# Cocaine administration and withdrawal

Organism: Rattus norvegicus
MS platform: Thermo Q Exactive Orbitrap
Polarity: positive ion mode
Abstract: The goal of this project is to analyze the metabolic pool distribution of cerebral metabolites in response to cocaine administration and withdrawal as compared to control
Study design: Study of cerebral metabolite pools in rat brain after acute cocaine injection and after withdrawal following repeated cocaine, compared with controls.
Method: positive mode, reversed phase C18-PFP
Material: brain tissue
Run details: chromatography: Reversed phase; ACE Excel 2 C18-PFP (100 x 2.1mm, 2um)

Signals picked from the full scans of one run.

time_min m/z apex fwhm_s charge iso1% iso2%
2.76 717.7 4.0e4 3 1 60 -
2.76 697.9 3.6e4 2 - - -
2.76 887.4 2.9e4 5 - - -
2.77 618.5 1.1e5 4 - - -
2.77 660.4 1.0e5 3 1 31 -
2.77 815.1 9.9e4 2 - - -
2.77 332.1 4.6e4 4 - - -
2.77 692.0 4.4e4 4 - - -
2.77 373.1 4.4e4 3 - - -
2.77 662.8 4.2e4 3 - - -
2.77 653.0 4.1e4 4 - - -
2.77 665.9 3.8e4 7 - - -
2.77 267.2 3.8e4 4 - - -
2.77 554.9 3.6e4 4 - - -
2.77 396.7 3.5e4 2 - - -
2.77 339.2 3.3e4 2 - - -
2.77 499.1 3.1e4 2 - - -
2.77 889.6 3.1e4 4 - - -
2.77 595.5 5.9e4 2 - - -
2.77 302.3 4.8e4 2 - - -
2.77 907.3 3.6e4 6 - - -
2.77 562.4 3.4e4 4 - - -
2.77 334.2 3.3e4 4 - - -
2.77 593.3 3.1e4 3 - - -
2.78 238.2 1.2e5 2 1 21 -
2.78 161.0 9.9e4 2 - - -
2.78 301.3 8.4e4 2 - - -
2.78 323.2 5.1e4 2 - - -
2.78 240.2 4.4e4 2 - - -
2.78 754.1 3.2e4 4 - - -
2.78 621.4 3.0e4 3 - - -
2.79 178.1 1.5e5 2 - - -
2.79 741.3 7.2e4 4 - - -
2.79 743.8 6.7e4 3 - - -
2.79 825.3 5.0e4 2 - - -
2.79 847.1 3.6e4 2 - - -
2.79 756.7 3.4e4 2 - - -
2.79 537.4 3.4e4 2 - - -
2.79 299.3 3.2e4 2 - - -
2.79 750.1 3.2e4 3 - - -
